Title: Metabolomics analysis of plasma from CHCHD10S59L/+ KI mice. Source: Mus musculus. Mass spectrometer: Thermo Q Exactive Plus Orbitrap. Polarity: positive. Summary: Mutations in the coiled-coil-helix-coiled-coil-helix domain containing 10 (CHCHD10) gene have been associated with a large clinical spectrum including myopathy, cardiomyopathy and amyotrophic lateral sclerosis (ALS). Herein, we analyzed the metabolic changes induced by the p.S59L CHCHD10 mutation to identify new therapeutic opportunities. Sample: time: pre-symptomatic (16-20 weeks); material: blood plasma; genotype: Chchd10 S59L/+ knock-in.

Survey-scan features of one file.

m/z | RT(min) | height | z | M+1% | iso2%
166.087 | 9.13 | 1.3e6 | - | - | -
331.224 | 9.13 | 1.2e6 | 1 | 18 | -
622.373 | 9.13 | 6.6e5 | 1 | 35 | -
61.041 | 9.13 | 5.6e5 | - | - | -
622.410 | 9.13 | 5.5e5 | 1 | 37 | -
88.076 | 9.15 | 1.7e6 | - | - | -
74.097 | 9.16 | 1.0e6 | - | - | -
216.098 | 9.16 | 5.4e5 | - | - | -
552.404 | 9.16 | 4.6e5 | - | - | -
114.056 | 9.16 | 4.2e5 | - | - | -
703.541 | 9.16 | 3.9e5 | - | - | -
114.092 | 9.17 | 5.4e5 | - | - | -
178.071 | 9.18 | 1.4e6 | - | - | -
276.120 | 9.18 | 1.4e6 | 1 | 10 | -
296.133 | 9.19 | 3.8e5 | - | - | -
295.130 | 9.21 | 2.5e6 | - | - | -
290.161 | 9.21 | 2.0e6 | 1 | 15 | -
511.176 | 9.21 | 8.4e5 | 1 | 27 | -
247.141 | 9.21 | 7.0e5 | - | - | -
497.160 | 9.21 | 3.7e5 | 1 | 29 | -
148.133 | 9.22 | 2.2e6 | 1 | 8 | -
189.087 | 9.22 | 3.9e5 | - | - | -
84.082 | 9.23 | 4.9e5 | - | - | -
550.388 | 9.24 | 6.9e5 | 1 | 33 | -
606.451 | 9.24 | 6.1e5 | 1 | 32 | -
187.108 | 9.25 | 4.5e5 | 1 | 10 | -
508.378 | 9.26 | 4.3e5 | - | - | -
538.388 | 9.27 | 7.2e5 | 1 | 27 | 11
61.041 | 9.27 | 5.4e5 | - | - | -
98.097 | 9.27 | 6.0e5 | - | - | -
104.071 | 9.29 | 5.5e5 | - | - | -
132.139 | 9.29 | 5.0e5 | - | - | -
112.076 | 9.29 | 5.8e5 | 1 | 8 | -
580.435 | 9.30 | 1.6e6 | 1 | 34 | 6
104.071 | 9.30 | 5.0e5 | - | - | -
61.041 | 9.31 | 5.4e5 | - | - | -
86.061 | 9.32 | 6.3e5 | - | - | -
171.077 | 9.32 | 4.2e5 | - | - | -
624.426 | 9.32 | 3.7e5 | 1 | 31 | -
84.045 | 9.32 | 2.3e6 | 1 | 4 | -
344.230 | 9.32 | 1.9e6 | 1 | 16 | 7
102.056 | 9.32 | 1.8e6 | 1 | 6 | -
434.303 | 9.32 | 1.8e6 | 1 | 27 | 4
114.092 | 9.33 | 5.1e5 | - | - | -
311.125 | 9.34 | 1.6e6 | 1 | 16 | -
61.041 | 9.34 | 5.7e5 | - | - | -
166.087 | 9.34 | 1.8e6 | 1 | 10 | -
86.061 | 9.34 | 6.5e5 | - | - | -
173.021 | 9.36 | 4.4e5 | - | - | -
98.985 | 9.36 | 1.1e6 | - | - | -
506.361 | 9.36 | 6.7e5 | 1 | 34 | -
125.000 | 9.36 | 5.6e5 | - | - | -
566.383 | 9.36 | 4.3e5 | 1 | 29 | -
562.329 | 9.37 | 1.0e6 | 1 | 33 | 9
632.394 | 9.37 | 5.0e5 | - | - | -
330.203 | 9.37 | 4.5e5 | 1 | 16 | -
76.040 | 9.38 | 1.9e6 | 1 | 3 | -
578.419 | 9.39 | 1.0e6 | 1 | 31 | -
608.394 | 9.39 | 7.9e5 | 1 | 38 | -
342.140 | 9.39 | 7.2e5 | 1 | 9 | -
164.930 | 9.39 | 6.4e5 | - | - | -
262.908 | 9.39 | 4.1e5 | - | - | -
319.151 | 9.39 | 3.7e5 | - | - | -
618.378 | 9.40 | 6.3e5 | - | - | -
176.129 | 9.40 | 4.3e5 | - | - | -
203.103 | 9.41 | 8.5e5 | - | - | -
652.384 | 9.41 | 9.0e5 | 1 | 37 | -
666.400 | 9.41 | 8.3e5 | 1 | 35 | -
72.082 | 9.41 | 7.8e5 | - | - | -
638.276 | 9.41 | 2.1e6 | 1 | 34 | 8
152.071 | 9.41 | 8.2e5 | - | - | -
162.113 | 9.41 | 5.6e5 | - | - | -
560.313 | 9.41 | 4.9e5 | 1 | 27 | -
302.172 | 9.41 | 4.5e5 | 1 | 14 | -
542.325 | 9.44 | 1.3e6 | 1 | 28 | -
497.160 | 9.45 | 1.3e6 | - | - | -
61.041 | 9.45 | 6.1e5 | - | - | -
132.066 | 9.45 | 3.8e5 | - | - | -
247.129 | 9.46 | 1.7e6 | 1 | 13 | -
278.124 | 9.46 | 9.8e5 | - | - | -
260.114 | 9.46 | 6.6e5 | - | - | -
58.066 | 9.46 | 5.6e5 | - | - | -
144.102 | 9.47 | 1.0e6 | - | - | -
74.097 | 9.47 | 9.4e5 | - | - | -
246.109 | 9.47 | 4.7e5 | - | - | -
553.407 | 9.48 | 1.4e6 | 1 | 21 | -
112.076 | 9.48 | 6.3e5 | - | - | -
510.357 | 9.48 | 2.5e6 | 1 | 33 | -
480.346 | 9.48 | 1.8e6 | 1 | 30 | -
102.092 | 9.48 | 6.7e5 | - | - | -
720.447 | 9.48 | 4.8e5 | 1 | 56 | -
207.131 | 9.48 | 3.8e5 | - | - | -
87.056 | 9.49 | 9.8e5 | - | - | -
596.394 | 9.49 | 3.7e5 | - | - | -
83.061 | 9.49 | 2.0e6 | - | - | -
570.357 | 9.49 | 5.0e5 | 1 | 38 | -
60.082 | 9.49 | 4.0e5 | - | - | -
316.188 | 9.49 | 8.7e5 | - | - | -
114.092 | 9.49 | 6.9e5 | - | - | -
131.090 | 9.49 | 6.0e5 | - | - | -
100.112 | 9.49 | 4.8e5 | - | - | -
106.087 | 9.50 | 1.8e6 | - | - | -
58.066 | 9.50 | 1.6e6 | - | - | -
61.041 | 9.50 | 6.1e5 | - | - | -
116.035 | 9.50 | 6.0e5 | - | - | -
122.097 | 9.50 | 2.2e6 | - | - | -
144.102 | 9.50 | 1.7e6 | 1 | 12 | -
407.240 | 9.50 | 8.2e5 | 1 | 20 | -
177.025 | 9.50 | 7.2e5 | - | - | -
155.043 | 9.50 | 6.5e5 | - | - | -
60.082 | 9.50 | 4.0e5 | - | - | -
124.087 | 9.50 | 4.0e5 | - | - | -
87.056 | 9.51 | 1.6e6 | - | - | -
330.074 | 9.51 | 7.9e5 | - | - | -
59.074 | 9.51 | 7.5e5 | - | - | -
86.061 | 9.52 | 6.4e5 | - | - | -
88.040 | 9.52 | 4.0e5 | - | - | -
87.056 | 9.53 | 1.7e6 | - | - | -
543.326 | 9.53 | 4.8e5 | - | - | -
74.097 | 9.54 | 6.8e5 | - | - | -
176.129 | 9.54 | 5.0e5 | - | - | -
104.108 | 9.55 | 1.9e6 | - | - | -
542.323 | 9.55 | 1.7e6 | - | - | -
558.297 | 9.55 | 1.3e6 | 1 | 22 | -
572.372 | 9.55 | 7.0e5 | - | - | -
72.082 | 9.55 | 5.5e5 | - | - | -
83.061 | 9.56 | 1.8e6 | - | - | -
112.076 | 9.56 | 5.1e5 | - | - | -
125.000 | 9.57 | 8.8e5 | - | - | -
606.297 | 9.57 | 8.4e5 | 1 | 39 | -
90.056 | 9.57 | 7.8e5 | - | - | -
147.085 | 9.57 | 4.2e5 | - | - | -
590.323 | 9.58 | 1.3e6 | 1 | 28 | 11
98.985 | 9.58 | 7.6e5 | - | - | -
161.092 | 9.58 | 5.2e5 | - | - | -
132.102 | 9.59 | 1.4e6 | - | - | -
478.329 | 9.59 | 6.2e5 | 1 | 40 | -
566.456 | 9.59 | 4.3e5 | 1 | 34 | -
699.412 | 9.60 | 1.4e6 | 1 | 42 | 13
217.130 | 9.60 | 1.3e6 | 1 | 13 | -
88.076 | 9.60 | 1.3e6 | - | - | -
110.028 | 9.60 | 5.2e5 | - | - | -
132.037 | 9.60 | 4.8e5 | - | - | -
231.062 | 9.61 | 1.8e6 | 1 | 10 | -
571.361 | 9.61 | 5.3e5 | - | - | -
156.102 | 9.61 | 4.7e5 | - | - | -
276.145 | 9.62 | 6.7e5 | - | - | -
61.041 | 9.63 | 6.6e5 | - | - | -
285.129 | 9.63 | 4.9e5 | - | - | -
136.048 | 9.63 | 1.3e6 | - | - | -
154.059 | 9.64 | 2.0e6 | - | - | -
104.108 | 9.64 | 1.9e6 | - | - | -
548.373 | 9.64 | 1.5e6 | 1 | 31 | -
566.323 | 9.64 | 9.6e5 | 1 | 39 | -
582.298 | 9.64 | 8.4e5 | - | - | -
83.061 | 9.65 | 2.1e6 | - | - | -
536.373 | 9.65 | 7.6e5 | - | - | -
507.363 | 9.65 | 4.6e5 | - | - | -
95.061 | 9.65 | 3.9e5 | - | - | -
98.985 | 9.66 | 6.1e5 | - | - | -
524.062 | 9.66 | 4.6e5 | - | - | -
506.361 | 9.67 | 9.1e5 | - | - | -
200.052 | 9.67 | 7.0e5 | - | - | -
339.209 | 9.67 | 5.7e5 | - | - | -
524.692 | 9.67 | 4.6e5 | 1 | 30 | -
666.427 | 9.67 | 1.2e6 | 2 | 69 | -
808.486 | 9.67 | 4.0e5 | - | - | -
153.033 | 9.67 | 1.4e6 | - | - | -
600.892 | 9.67 | 1.0e6 | 2 | 73 | -
862.577 | 9.67 | 7.7e5 | 2 | 115 | -
545.842 | 9.67 | 6.4e5 | - | - | -
112.076 | 9.67 | 6.0e5 | - | - | -
218.063 | 9.67 | 4.0e5 | - | - | -
610.876 | 9.67 | 3.8e5 | 2 | 67 | -
170.033 | 9.68 | 1.4e6 | - | - | -
611.879 | 9.68 | 5.3e5 | 2 | 39 | -
546.846 | 9.68 | 5.0e5 | - | - | -
494.325 | 9.68 | 2.3e6 | 1 | 25 | -
592.347 | 9.68 | 2.3e6 | 1 | 50 | 18
797.040 | 9.68 | 1.0e6 | 2 | 77 | -
303.193 | 9.69 | 9.5e5 | - | - | -
141.066 | 9.69 | 1.7e6 | - | - | -
169.046 | 9.69 | 1.6e6 | 1 | 8 | -
147.077 | 9.69 | 1.6e6 | - | - | -
568.362 | 9.70 | 7.5e5 | 1 | 33 | -
70.066 | 9.70 | 5.0e5 | - | - | -
796.031 | 9.70 | 4.2e5 | 2 | 83 | -
152.036 | 9.70 | 1.8e6 | 1 | 12 | 8
534.346 | 9.70 | 1.4e6 | 2 | 68 | -
653.427 | 9.70 | 8.9e5 | 1 | 33 | -
279.102 | 9.70 | 7.2e5 | - | - | -
482.326 | 9.70 | 6.7e5 | 1 | 26 | -
123.041 | 9.71 | 7.8e5 | - | - | -
203.007 | 9.71 | 5.4e5 | - | - | -
112.007 | 9.71 | 4.3e5 | - | - | -
106.087 | 9.71 | 1.6e6 | - | - | -
130.050 | 9.71 | 1.5e6 | - | - | -
265.016 | 9.71 | 9.9e5 | - | - | -
497.160 | 9.71 | 5.1e5 | - | - | -
504.344 | 9.71 | 3.9e5 | - | - | -
58.066 | 9.71 | 4.1e5 | - | - | -
111.010 | 9.71 | 3.9e5 | - | - | -
192.062 | 9.72 | 2.4e6 | 1 | 13 | 14
83.061 | 9.72 | 1.9e6 | - | - | -
287.111 | 9.72 | 6.5e5 | - | - | -
242.000 | 9.72 | 6.3e5 | - | - | -
153.033 | 9.73 | 2.1e6 | - | - | -
533.341 | 9.73 | 2.1e6 | 2 | 104 | -
590.332 | 9.73 | 1.8e6 | 1 | 45 | 16
88.076 | 9.73 | 1.3e6 | - | - | -
794.018 | 9.73 | 5.7e5 | 2 | 98 | -
544.828 | 9.73 | 5.1e5 | 1 | 32 | -
234.098 | 9.74 | 1.3e6 | - | - | -
252.108 | 9.74 | 4.4e5 | - | - | -
345.702 | 9.75 | 5.7e5 | 2 | 50 | -
72.082 | 9.75 | 4.9e5 | - | - | -
267.023 | 9.76 | 4.2e5 | - | - | -
564.307 | 9.76 | 3.8e5 | - | - | -
580.282 | 9.76 | 3.7e5 | - | - | -
548.312 | 9.76 | 1.2e6 | 1 | 24 | 10
690.397 | 9.76 | 5.4e5 | 1 | 62 | -
538.424 | 9.77 | 1.5e6 | 1 | 30 | -
532.338 | 9.77 | 1.2e6 | - | - | -
156.102 | 9.77 | 4.5e5 | - | - | -
429.721 | 9.77 | 4.5e5 | 2 | 44 | -
326.100 | 9.78 | 5.7e5 | 2 | 66 | -
413.093 | 9.78 | 6.0e5 | 1 | 23 | -
210.073 | 9.78 | 5.4e5 | - | - | -
483.155 | 9.79 | 9.2e5 | - | - | -
526.334 | 9.79 | 3.8e5 | 2 | 67 | -
85.048 | 9.79 | 6.0e5 | - | - | -
484.156 | 9.79 | 5.3e5 | 1 | 47 | -
337.098 | 9.80 | 9.0e5 | 1 | 25 | -
461.186 | 9.80 | 7.1e5 | - | - | -
651.411 | 9.80 | 6.0e5 | - | - | -
83.061 | 9.80 | 1.6e6 | 1 | 9 | -
151.048 | 9.80 | 9.4e5 | - | - | -
317.113 | 9.80 | 7.9e5 | - | - | -
152.032 | 9.80 | 7.5e5 | - | - | -
102.056 | 9.80 | 6.9e5 | - | - | -
501.748 | 9.80 | 5.1e5 | 1 | 44 | -
688.381 | 9.80 | 2.2e6 | 1 | 53 | 17
148.074 | 9.80 | 1.0e6 | - | - | -
316.118 | 9.80 | 1.0e6 | 1 | 13 | -
429.215 | 9.80 | 7.6e5 | 2 | 55 | -
171.077 | 9.81 | 2.5e6 | 1 | 11 | -
132.102 | 9.81 | 1.3e6 | - | - | -
615.352 | 9.81 | 5.7e5 | 2 | 81 | -
790.994 | 9.82 | 1.8e6 | 2 | 81 | -
428.713 | 9.82 | 1.1e6 | 1 | 38 | -
344.694 | 9.82 | 1.4e6 | 2 | 45 | -
122.097 | 9.83 | 2.2e6 | - | - | -
502.329 | 9.83 | 8.5e5 | 1 | 35 | -
688.881 | 9.83 | 5.3e5 | - | - | -
582.378 | 9.83 | 4.6e5 | - | - | -
416.713 | 9.83 | 4.5e5 | - | - | -
778.993 | 9.83 | 1.7e6 | 2 | 121 | -
588.316 | 9.83 | 1.2e6 | 1 | 46 | 22
468.310 | 9.83 | 7.8e5 | - | - | -
570.342 | 9.83 | 6.7e5 | - | - | -
61.041 | 9.83 | 6.6e5 | - | - | -
112.076 | 9.83 | 6.2e5 | - | - | -
520.655 | 9.83 | 5.6e5 | 1 | 35 | -
508.342 | 9.84 | 1.9e6 | 1 | 28 | -
83.061 | 9.84 | 1.6e6 | - | - | -
316.224 | 9.84 | 4.2e5 | - | - | -
520.827 | 9.84 | 1.0e6 | - | - | -
664.380 | 9.84 | 9.0e5 | 1 | 65 | 28
766.994 | 9.84 | 1.9e6 | 2 | 102 | -
603.350 | 9.84 | 4.1e5 | 2 | 73 | -
143.082 | 9.85 | 2.1e6 | - | - | -
332.693 | 9.85 | 1.1e6 | 2 | 50 | -
591.350 | 9.85 | 6.4e5 | 2 | 76 | -
768.495 | 9.85 | 5.3e5 | 2 | 56 | -
125.000 | 9.86 | 1.2e6 | - | - | -
149.100 | 9.86 | 8.4e5 | - | - | -
61.041 | 9.86 | 6.6e5 | - | - | -
478.330 | 9.86 | 1.9e6 | 1 | 35 | -
149.024 | 9.86 | 4.4e5 | - | - | -
496.059 | 9.87 | 7.0e5 | 1 | 31 | -
420.287 | 9.87 | 4.5e5 | - | - | -
83.061 | 9.87 | 1.8e6 | - | - | -
496.631 | 9.87 | 1.4e6 | 1 | 27 | -
98.985 | 9.87 | 1.0e6 | - | - | -
522.798 | 9.87 | 6.2e5 | - | - | -
171.149 | 9.87 | 5.2e5 | - | - | -
599.441 | 9.87 | 4.8e5 | - | - | -
788.989 | 9.88 | 3.8e5 | - | - | -
160.061 | 9.88 | 3.8e5 | - | - | -
766.487 | 9.88 | 4.9e5 | - | - | -
509.328 | 9.88 | 4.6e5 | - | - | -
595.258 | 9.88 | 4.2e5 | - | - | -
147.085 | 9.88 | 5.6e5 | - | - | -
496.041 | 9.89 | 8.2e5 | - | - | -
756.997 | 9.89 | 5.3e5 | - | - | -
172.134 | 9.89 | 4.5e5 | - | - | -
192.062 | 9.90 | 1.9e6 | - | - | -
518.814 | 9.90 | 5.5e5 | - | - | -
200.092 | 9.91 | 2.2e6 | - | - | -
132.077 | 9.91 | 2.6e6 | - | - | -
568.326 | 9.91 | 1.3e6 | 1 | 31 | -
289.178 | 9.91 | 7.7e5 | - | - | -
498.163 | 9.91 | 3.9e5 | - | - | -
114.067 | 9.92 | 5.8e5 | - | - | -
70.066 | 9.92 | 5.1e5 | - | - | -
287.111 | 9.92 | 1.0e6 | 1 | 15 | -
279.171 | 9.92 | 2.1e6 | 1 | 17 | -
497.160 | 9.92 | 1.6e6 | - | - | -
61.041 | 9.92 | 5.7e5 | - | - | -
516.308 | 9.93 | 9.0e5 | 1 | 28 | -
532.281 | 9.93 | 6.1e5 | 1 | 27 | -
83.061 | 9.94 | 2.1e6 | - | - | -
159.113 | 9.94 | 4.6e5 | - | - | -
128.020 | 9.96 | 1.2e6 | - | - | -
61.041 | 9.96 | 5.8e5 | - | - | -
204.124 | 9.96 | 7.5e5 | - | - | -
584.336 | 9.97 | 8.1e5 | 1 | 35 | 7
248.150 | 9.98 | 5.9e5 | 1 | 13 | -
152.071 | 9.98 | 5.4e5 | - | - | -
86.061 | 10.00 | 6.2e5 | - | - | -
316.224 | 10.00 | 8.6e5 | 1 | 18 | -
114.067 | 10.00 | 5.2e5 | - | - | -
72.082 | 10.01 | 8.6e5 | - | - | -
112.076 | 10.01 | 5.6e5 | - | - | -
61.041 | 10.03 | 5.4e5 | - | - | -
88.076 | 10.05 | 1.6e6 | - | - | -
112.076 | 10.05 | 6.3e5 | 1 | 9 | -
162.058 | 10.05 | 6.8e5 | - | - | -
122.097 | 10.05 | 2.3e6 | - | - | -
540.367 | 10.05 | 1.4e6 | 1 | 29 | -
708.447 | 10.06 | 5.1e5 | 1 | 31 | -
534.320 | 10.06 | 2.0e6 | 1 | 31 | -
58.066 | 10.06 | 2.0e6 | - | - | -
103.040 | 10.06 | 9.6e5 | - | - | -
162.165 | 10.06 | 5.7e5 | - | - | -
104.071 | 10.06 | 4.3e5 | - | - | -
176.165 | 10.07 | 7.2e5 | - | - | -
290.127 | 10.07 | 4.7e5 | 2 | 32 | -
692.416 | 10.07 | 3.7e5 | 1 | 33 | -
74.097 | 10.07 | 1.1e6 | - | - | -
165.120 | 10.07 | 5.2e5 | - | - | -
86.061 | 10.08 | 7.3e5 | - | - | -
184.095 | 10.09 | 6.4e5 | - | - | -
85.029 | 10.09 | 5.1e5 | - | - | -
103.040 | 10.09 | 1.9e6 | - | - | -
60.081 | 10.09 | 6.7e5 | - | - | -
558.320 | 10.09 | 5.8e5 | - | - | -
323.218 | 10.09 | 8.3e5 | 1 | 25 | -
127.051 | 10.09 | 4.8e5 | - | - | -
106.087 | 10.10 | 1.8e6 | - | - | -
497.344 | 10.10 | 1.7e6 | - | - | -
560.336 | 10.10 | 1.2e6 | 1 | 31 | -
130.050 | 10.11 | 8.8e5 | - | - | -
118.053 | 10.13 | 1.3e6 | - | - | -
114.092 | 10.13 | 8.0e5 | - | - | -
175.108 | 10.13 | 1.5e6 | - | - | -
538.352 | 10.13 | 1.2e6 | 1 | 37 | -
180.100 | 10.13 | 6.1e5 | - | - | -
162.056 | 10.13 | 3.7e5 | - | - | -
118.120 | 10.13 | 2.2e6 | - | - | -
319.223 | 10.13 | 1.3e6 | 1 | 17 | -
147.077 | 10.13 | 1.2e6 | - | - | -
122.097 | 10.14 | 2.6e6 | 1 | 16 | -
59.074 | 10.14 | 1.2e6 | - | - | -
299.161 | 10.14 | 5.5e5 | - | - | -
117.985 | 10.14 | 5.4e5 | - | - | -
60.045 | 10.15 | 4.8e5 | - | - | -
128.020 | 10.15 | 1.6e6 | - | - | -
196.074 | 10.15 | 5.0e5 | - | - | -
348.071 | 10.16 | 2.2e6 | 1 | 17 | -
315.229 | 10.16 | 6.2e5 | - | - | -
59.074 | 10.17 | 1.5e6 | - | - | -
277.117 | 10.17 | 8.6e5 | - | - | -
74.061 | 10.17 | 6.8e5 | - | - | -
160.037 | 10.17 | 6.3e5 | - | - | -
297.179 | 10.17 | 2.4e6 | 1 | 17 | -
313.153 | 10.17 | 7.5e5 | - | - | -
159.115 | 10.17 | 4.1e5 | - | - | -
255.134 | 10.17 | 2.5e6 | 1 | 12 | -
273.122 | 10.17 | 1.8e6 | 1 | 19 | -
139.052 | 10.17 | 5.4e5 | - | - | -
176.011 | 10.18 | 5.3e5 | - | - | -
141.072 | 10.18 | 4.0e5 | - | - | -
317.255 | 10.18 | 3.7e5 | - | - | -
203.007 | 10.18 | 4.1e5 | - | - | -
189.124 | 10.19 | 1.1e6 | - | - | -
184.072 | 10.19 | 7.7e5 | - | - | -
158.138 | 10.19 | 5.2e5 | - | - | -
262.129 | 10.19 | 4.7e5 | - | - | -
106.087 | 10.20 | 1.8e6 | - | - | -
118.122 | 10.20 | 8.4e5 | - | - | -
70.066 | 10.21 | 4.9e5 | - | - | -
132.077 | 10.21 | 1.5e6 | - | - | -
61.041 | 10.21 | 7.2e5 | - | - | -
537.340 | 10.22 | 1.4e6 | - | - | -
520.341 | 10.22 | 4.2e5 | - | - | -
279.171 | 10.23 | 1.0e6 | - | - | -
191.103 | 10.23 | 6.0e5 | - | - | -
70.066 | 10.24 | 4.5e5 | - | - | -
174.113 | 10.24 | 6.2e5 | - | - | -
